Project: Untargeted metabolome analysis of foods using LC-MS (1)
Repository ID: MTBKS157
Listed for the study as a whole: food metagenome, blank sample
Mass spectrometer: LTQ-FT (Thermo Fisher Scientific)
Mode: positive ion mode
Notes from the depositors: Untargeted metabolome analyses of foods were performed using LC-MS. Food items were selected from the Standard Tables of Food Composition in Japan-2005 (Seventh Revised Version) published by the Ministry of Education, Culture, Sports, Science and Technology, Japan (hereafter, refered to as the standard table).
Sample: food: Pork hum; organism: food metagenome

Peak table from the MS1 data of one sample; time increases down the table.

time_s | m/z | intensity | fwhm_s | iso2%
4060 | 610.561 | 4.0e4 | 26 | -
4060 | 915.230 | 3.9e4 | 24 | -
4060 | 613.691 | 3.5e4 | 26 | -
4060 | 518.460 | 3.1e4 | 30 | -
4060 | 482.097 | 3.0e4 | 18 | -
4060 | 912.244 | 2.6e4 | 22 | -
4063 | 423.363 | 1.7e5 | 23 | -
4063 | 913.772 | 1.5e5 | 23 | -
4063 | 459.384 | 1.4e5 | 21 | -
4063 | 913.232 | 1.4e5 | 23 | -
4063 | 500.410 | 1.2e5 | 23 | -
4063 | 930.543 | 9.9e4 | 35 | -
4063 | 914.052 | 9.6e4 | 23 | -
4063 | 913.879 | 9.3e4 | 20 | -
4063 | 749.453 | 7.7e4 | 17 | -
4063 | 182.710 | 7.6e4 | 24 | -
4063 | 581.385 | 7.5e4 | 24 | -
4063 | 1045.553 | 5.2e4 | 19 | -
4063 | 424.365 | 4.9e4 | 28 | -
4063 | 677.020 | 4.8e4 | 33 | -
4063 | 914.867 | 4.7e4 | 14 | -
4063 | 613.804 | 3.9e4 | 14 | -
4063 | 912.401 | 2.5e4 | 16 | -
4064 | 914.136 | 8.7e4 | 24 | -
4064 | 913.047 | 8.0e4 | 21 | -
4064 | 482.401 | 7.7e4 | 22 | -
4064 | 612.644 | 7.3e4 | 14 | -
4064 | 1191.630 | 6.6e4 | 21 | -
4064 | 912.884 | 5.8e4 | 21 | -
4064 | 561.192 | 5.5e4 | 26 | -
4064 | 673.214 | 4.3e4 | 23 | -
4064 | 182.911 | 3.0e4 | 16 | -
4064 | 615.793 | 2.6e4 | 26 | -
4064 | 1046.578 | 2.4e4 | 22 | -
4064 | 912.163 | 1.9e4 | 15 | -
4066 | 964.824 | 9.0e4 | 24 | -
4066 | 614.739 | 7.3e4 | 26 | -
4066 | 562.070 | 7.3e4 | 24 | -
4066 | 959.665 | 6.2e4 | 12 | -
4066 | 516.972 | 4.9e4 | 21 | -
